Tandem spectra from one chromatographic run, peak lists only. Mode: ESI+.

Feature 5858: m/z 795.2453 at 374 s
104.1072 = 7, 280.0903 = 17, 281.0977 = 5, 537.1971 = 44, 538.1975 = 100

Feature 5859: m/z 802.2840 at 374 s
104.1000 = 9, 280.0997 = 28, 296.0566 = 28, 361.1920 = 9, 486.0924 = 9, 486.1327 = 28, 515.2047 = 9, 537.1450 = 19,
537.1939 = 64, 538.2138 = 62, 544.1766 = 9, 545.1243 = 9, 545.1637 = 47, 545.2293 = 9, 553.1723 = 47, 553.1988 = 9,
794.3206 = 100, 794.3444 = 28, 795.3150 = 93, 795.3586 = 19, 802.2891 = 85

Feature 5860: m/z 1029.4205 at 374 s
258.1195 = 7, 515.2271 = 68, 772.1876 = 3, 772.3243 = 53, 772.3946 = 3, 794.3206 = 10, 1029.4348 = 100

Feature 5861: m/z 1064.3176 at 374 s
537.1841 = 5, 763.2325 = 10, 772.3008 = 5, 802.3130 = 5, 807.1763 = 5, 807.2282 = 20, 807.2721 = 10, 1020.3206 = 5,
1020.3969 = 5, 1029.4303 = 10, 1052.3749 = 5, 1060.9441 = 5, 1064.3293 = 100

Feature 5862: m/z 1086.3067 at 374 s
104.0986 = 4, 515.2335 = 4, 794.2731 = 4, 794.3087 = 4, 829.2027 = 20, 829.2391 = 20, 1027.2717 = 4, 1082.9355 = 4,
1086.3000 = 100

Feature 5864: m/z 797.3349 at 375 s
104.1100 = 18, 105.1089 = 4, 106.1169 = 4, 221.0281 = 9, 273.1187 = 4, 280.0877 = 18, 280.1089 = 9, 281.0834 = 13,
281.1046 = 22, 282.0997 = 18, 283.0919 = 4, 297.0703 = 4, 361.2131 = 9, 362.1966 = 4, 362.2234 = 13, 363.2002 = 4,
363.2270 = 9, 522.2164 = 4, 532.2705 = 4, 537.1641 = 18, 537.2065 = 62, 538.1547 = 4, 538.1971 = 67, 538.2688 = 9,
539.1984 = 90, 539.2571 = 9, 540.2006 = 100, 540.2724 = 13, 794.3160 = 4, 794.7755 = 4

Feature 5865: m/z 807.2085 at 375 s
104.1071 = 47, 258.0990 = 16, 258.1170 = 32, 280.0901 = 79, 361.2078 = 32, 361.2238 = 16, 506.1003 = 32, 506.1320 = 47,
506.1509 = 32, 506.1667 = 16, 515.2075 = 32, 537.1935 = 100, 537.2097 = 79, 538.1775 = 16, 545.1370 = 16, 545.1731 = 32,
550.1058 = 99, 634.1996 = 16, 653.2018 = 16, 763.2086 = 32, 763.2358 = 63, 763.2513 = 16, 763.2707 = 32, 763.2940 = 16,
797.2772 = 16, 797.3367 = 16, 802.2885 = 16

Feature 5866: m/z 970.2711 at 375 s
258.0922 = 9, 258.1125 = 9, 280.0877 = 17, 537.1804 = 17, 537.1935 = 9, 538.1840 = 9, 713.1664 = 70, 713.2303 = 9,
794.2962 = 9, 807.2236 = 9, 867.1700 = 9, 970.2680 = 100

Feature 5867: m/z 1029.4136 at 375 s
104.1057 = 4, 515.2234 = 100, 772.3237 = 71, 794.3041 = 4

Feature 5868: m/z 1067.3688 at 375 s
296.0540 = 3, 296.0733 = 7, 553.1686 = 8, 553.2049 = 3, 794.2764 = 3, 810.2687 = 88, 1052.4059 = 3, 1064.0167 = 3,
1067.3701 = 100

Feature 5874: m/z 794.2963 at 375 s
104.1057 = 3, 280.0924 = 9, 537.1935 = 88, 794.2962 = 100

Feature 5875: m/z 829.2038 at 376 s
104.1071 = 15, 221.0302 = 5, 272.1163 = 5, 280.0854 = 25, 280.1136 = 5, 361.1998 = 10, 537.2032 = 100, 539.1788 = 5,
539.2114 = 5, 564.1089 = 5, 572.0768 = 15, 572.1037 = 15, 791.8071 = 5, 794.3120 = 99

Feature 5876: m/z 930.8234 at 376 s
296.0492 = 15, 296.0661 = 44, 296.0782 = 15, 515.2299 = 15, 537.1707 = 15, 537.2391 = 29, 553.1322 = 15, 553.1553 = 29,
553.1983 = 29, 674.1544 = 15, 762.1763 = 15, 794.2526 = 29, 794.2803 = 100, 794.3041 = 59, 794.3358 = 29, 794.3516 = 15,
795.3262 = 15, 810.2567 = 59, 810.3007 = 44, 810.3207 = 15, 811.2610 = 15

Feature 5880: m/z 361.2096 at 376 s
104.1085 = 100

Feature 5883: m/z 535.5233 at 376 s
104.1071 = 43, 236.9895 = 9, 258.1102 = 100, 272.1348 = 9, 278.0945 = 17, 280.0782 = 9, 280.0947 = 9, 515.1946 = 9

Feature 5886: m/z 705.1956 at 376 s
104.1042 = 36, 280.0853 = 66, 361.2157 = 18, 448.1034 = 44, 448.1213 = 36, 448.1331 = 36, 448.1718 = 9, 537.1737 = 44,
545.1401 = 9, 705.2029 = 100

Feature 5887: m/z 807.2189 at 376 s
104.1071 = 31, 258.1102 = 8, 280.0970 = 23, 361.2184 = 8, 506.1160 = 15, 515.2360 = 8, 537.1542 = 8, 537.1868 = 31,
537.2095 = 15, 545.1499 = 8, 550.0891 = 30, 550.1155 = 43, 550.1385 = 38, 634.1817 = 8, 705.2103 = 8, 763.2161 = 15,
763.2433 = 15, 763.2588 = 8, 763.2976 = 8, 807.2193 = 100

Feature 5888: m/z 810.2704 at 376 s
104.1042 = 4, 296.0660 = 69, 361.2210 = 7, 553.1717 = 100, 810.2724 = 48

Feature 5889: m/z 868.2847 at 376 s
104.1057 = 20, 258.0966 = 20, 280.0876 = 20, 296.0466 = 20, 296.0684 = 20, 537.1737 = 20, 537.2031 = 20, 553.1419 = 20,
553.1783 = 20, 611.1242 = 20, 611.1416 = 39, 611.1763 = 39, 611.2007 = 20, 794.2959 = 20, 810.2164 = 20, 810.2684 = 39,
830.2136 = 20, 868.2791 = 100

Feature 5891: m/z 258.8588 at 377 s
60.0818 = 11, 61.0848 = 4, 86.0986 = 14, 87.1029 = 17, 98.9871 = 4, 104.1100 = 52, 105.1117 = 100, 125.0016 = 30,
126.0059 = 11, 166.0689 = 5, 167.0664 = 5, 184.0779 = 5, 185.0783 = 8

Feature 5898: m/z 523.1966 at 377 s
104.1057 = 34, 221.0113 = 11, 240.1083 = 34, 248.0775 = 11, 258.1192 = 23, 259.0999 = 11, 266.0929 = 46, 280.0664 = 11,
310.1247 = 100, 310.1519 = 11, 369.1993 = 34, 464.0864 = 11, 464.1076 = 34, 523.1897 = 46

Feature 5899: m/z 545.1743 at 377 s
86.0895 = 11, 104.1100 = 86, 221.0134 = 11, 236.9916 = 34, 280.0876 = 68, 296.0587 = 46, 297.0581 = 11, 310.1074 = 11,
361.1996 = 11, 369.1940 = 23, 427.0320 = 100, 427.0552 = 57, 486.0670 = 11, 486.1011 = 63, 486.1476 = 11, 537.1900 = 46,
545.1663 = 23, 545.1794 = 11

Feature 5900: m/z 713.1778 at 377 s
104.1085 = 39, 221.0092 = 13, 280.0900 = 100, 296.0757 = 13, 361.1916 = 26, 361.2210 = 13, 456.0689 = 65, 456.0839 = 39,
537.1802 = 52, 545.1565 = 13, 567.1700 = 13, 595.1256 = 13

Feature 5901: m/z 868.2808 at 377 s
104.1057 = 67, 258.1034 = 33, 280.0735 = 33, 296.0611 = 33, 537.1575 = 33, 537.1802 = 100, 537.1933 = 33, 611.1277 = 67,
611.1590 = 100, 611.1902 = 67, 647.1818 = 33, 713.1737 = 33

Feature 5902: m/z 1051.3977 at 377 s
361.2317 = 2, 537.2031 = 3, 794.2880 = 57, 1051.4028 = 100

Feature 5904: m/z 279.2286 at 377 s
56.0488 = 23, 56.0551 = 8, 57.0718 = 8, 61.0156 = 16, 74.0543 = 8, 84.0418 = 31, 84.0508 = 31, 87.0230 = 8,
104.0570 = 23, 114.0612 = 8, 133.0324 = 39, 149.0211 = 100, 150.0591 = 16, 168.0579 = 8, 168.0761 = 16, 201.0406 = 8

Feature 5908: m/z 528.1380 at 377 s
104.1014 = 16, 221.0157 = 21, 221.0366 = 5, 280.0973 = 100

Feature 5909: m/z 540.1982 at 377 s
104.1000 = 28, 105.1060 = 28, 221.0345 = 28, 222.0238 = 28, 223.0174 = 14, 223.0300 = 14, 224.0342 = 28, 280.0714 = 14,
280.0925 = 55, 280.1137 = 28, 281.0717 = 14, 281.1024 = 100, 282.0928 = 86, 283.0849 = 28, 283.1156 = 69, 522.2038 = 14,
540.2041 = 14

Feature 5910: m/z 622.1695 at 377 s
104.1057 = 23, 221.0136 = 12, 280.0925 = 100, 296.0638 = 12, 361.1893 = 12, 456.0843 = 12, 537.1905 = 35, 537.2133 = 23

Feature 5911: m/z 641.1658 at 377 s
86.0947 = 4, 104.1029 = 16, 221.0094 = 4, 280.0808 = 25, 280.0996 = 26, 281.0953 = 4, 324.9859 = 8, 325.0113 = 8,
369.1727 = 8, 369.1943 = 8, 369.2186 = 8, 383.0572 = 4, 384.0727 = 100, 427.0410 = 12, 486.1077 = 16, 544.2321 = 4,
545.1373 = 4, 545.1898 = 33, 545.2094 = 16, 545.2225 = 4, 546.0464 = 4, 605.1367 = 4, 605.1540 = 8, 641.1585 = 8

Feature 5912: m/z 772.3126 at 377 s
104.1086 = 18, 258.0969 = 27, 280.0831 = 9, 296.0614 = 18, 361.1973 = 9, 384.0590 = 9, 515.0865 = 9, 515.2046 = 100,
537.1840 = 9, 772.3201 = 9

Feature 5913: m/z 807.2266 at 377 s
104.1043 = 12, 221.0157 = 6, 280.0902 = 24, 296.0783 = 6, 506.1132 = 6, 506.1448 = 6, 515.2014 = 6, 537.1872 = 30,
537.2035 = 12, 537.2328 = 6, 545.1537 = 6, 545.1766 = 6, 550.1093 = 24, 550.1324 = 33, 550.1522 = 18, 634.1716 = 6,
634.1964 = 6, 763.1896 = 6, 763.2128 = 6, 763.2478 = 12, 804.7385 = 6, 807.2359 = 100

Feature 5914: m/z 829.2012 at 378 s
104.1043 = 8, 280.0925 = 14, 537.1807 = 4, 537.2003 = 6, 564.1625 = 4, 572.1074 = 12, 572.2317 = 2, 807.1641 = 2,
826.6228 = 2, 829.2105 = 100

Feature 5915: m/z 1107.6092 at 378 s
850.2914 = 100

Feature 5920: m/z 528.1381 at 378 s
104.1086 = 20, 221.0136 = 15, 280.0925 = 100

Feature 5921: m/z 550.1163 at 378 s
86.0974 = 4, 104.1100 = 24, 112.0561 = 6, 221.0199 = 19, 227.0669 = 4, 249.0414 = 4, 258.1149 = 33, 280.0878 = 100,
377.1069 = 6, 506.1353 = 4, 550.1126 = 10

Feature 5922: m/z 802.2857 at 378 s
86.0947 = 5, 104.1115 = 5, 203.0781 = 7, 203.0981 = 5, 280.0973 = 7, 296.0662 = 5, 545.1931 = 12, 545.2160 = 5,
697.0140 = 49, 697.3628 = 100, 697.6931 = 14

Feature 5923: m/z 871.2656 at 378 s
86.0921 = 4, 104.1072 = 16, 280.0902 = 12, 280.1067 = 4, 296.0565 = 4, 296.0856 = 4, 537.1709 = 8, 537.2035 = 12,
538.2039 = 4, 545.1471 = 4, 606.1707 = 4, 614.1159 = 4, 614.1612 = 12, 614.1751 = 16, 697.0140 = 4, 697.3480 = 4,
697.3776 = 4, 697.6819 = 4, 713.3657 = 4, 871.2678 = 100

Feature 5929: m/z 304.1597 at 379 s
60.0470 = 50, 60.0546 = 25, 70.0623 = 100, 112.0829 = 25, 114.0913 = 25, 115.0795 = 25, 116.0600 = 25, 129.0641 = 25,
130.0974 = 25, 158.0890 = 75, 158.1014 = 25, 175.1149 = 100, 175.1279 = 50

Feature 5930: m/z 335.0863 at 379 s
206.0346 = 100, 267.0339 = 50, 299.0430 = 50, 317.0904 = 50

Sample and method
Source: Homo sapiens
Mass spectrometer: ABI Sciex 6600 TripleTOF
Study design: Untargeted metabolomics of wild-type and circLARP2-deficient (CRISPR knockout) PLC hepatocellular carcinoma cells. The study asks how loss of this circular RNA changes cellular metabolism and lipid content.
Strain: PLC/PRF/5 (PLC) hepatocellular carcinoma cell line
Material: Cultured cells
Genotype: circLARP2 knockout
Sample: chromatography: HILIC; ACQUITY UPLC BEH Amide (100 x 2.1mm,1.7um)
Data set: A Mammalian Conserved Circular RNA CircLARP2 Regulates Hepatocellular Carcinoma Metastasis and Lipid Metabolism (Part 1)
